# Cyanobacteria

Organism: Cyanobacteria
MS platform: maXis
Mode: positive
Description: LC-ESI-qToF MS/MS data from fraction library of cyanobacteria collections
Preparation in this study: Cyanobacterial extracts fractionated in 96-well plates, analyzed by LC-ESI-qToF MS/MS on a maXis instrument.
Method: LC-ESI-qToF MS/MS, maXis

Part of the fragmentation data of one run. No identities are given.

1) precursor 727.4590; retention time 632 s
intense: 727.461
moderate: 158.962 / 226.950 / 252.865 / 685.450 / 686.432
faint: 132.992 / 147.119 / 243.944 / 413.266 / 456.848 / 563.297 / 609.866 / 724.407

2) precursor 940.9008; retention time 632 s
intense: 522.596 / 523.604
moderate: 524.597
faint: 158.972 / 226.952 / 366.016 / 441.294 / 442.365 / 521.592 / 523.357 / 524.399 / 524.684 / 636.810 / 723.097

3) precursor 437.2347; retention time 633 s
intense: 437.235
moderate: 159.057 / 186.953 / 435.285
faint: 158.964 / 184.888 / 217.098 / 229.266 / 285.310 / 301.174 / 315.152 / 345.232 / 371.165 / 434.206

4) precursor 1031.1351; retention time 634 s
intense: 494.560 / 495.565 / 522.595 / 523.596
moderate: 158.963 / 430.918 / 524.601 / 616.245 / 945.840
faint: 363.939 / 486.376 / 494.658 / 528.870 / 821.830

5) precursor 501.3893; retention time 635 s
intense: 226.951 / 501.390
moderate: 158.963 / 227.956 / 362.926 / 437.239 / 441.299
faint: 167.088 / 187.054 / 294.933 / 320.862 / 363.940 / 388.845 / 458.281

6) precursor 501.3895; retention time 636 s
intense: 226.953 / 501.394
moderate: 158.967 / 184.891 / 362.932 / 441.303 / 458.942
faint: 129.991 / 276.142 / 294.943 / 315.171 / 322.874 / 362.193 / 498.364

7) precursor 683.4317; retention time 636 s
intense: 681.327 / 683.431
moderate: 158.965 / 226.949 / 329.242 / 593.278 / 594.264 / 597.292 / 614.337
faint: 173.082 / 188.110 / 265.255 / 267.949 / 494.280

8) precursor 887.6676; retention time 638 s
intense: 441.297 / 442.299
moderate: 469.368
faint: 158.962 / 226.950 / 243.942 / 325.058 / 443.297 / 457.374 / 471.373 / 472.896 / 494.561 / 816.503 / 887.659

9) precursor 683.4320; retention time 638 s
intense: 593.274 / 681.331 / 683.431
moderate: 217.950 / 265.972 / 309.276 / 347.289 / 430.909 / 461.176 / 503.235 / 504.255 / 608.300 / 613.340 / 681.501

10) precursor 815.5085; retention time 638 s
intense: 815.513
moderate: 150.126 / 158.966 / 200.954 / 321.865 / 441.302 / 707.386
faint: 135.001 / 216.917 / 226.953 / 294.941 / 397.174 / 811.721 / 813.559

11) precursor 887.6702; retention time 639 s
intense: 441.297 / 442.302
moderate: 226.951 / 469.363 / 470.365 / 887.663
faint: 158.964 / 242.917 / 362.946 / 378.898 / 442.263 / 494.571 / 651.881 / 688.489

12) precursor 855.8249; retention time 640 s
intense: 441.297
moderate: 438.503 / 442.301
faint: 133.086 / 226.953 / 430.908 / 439.281 / 439.505 / 440.501 / 443.304 / 494.563 / 515.904 / 583.879 / 853.597
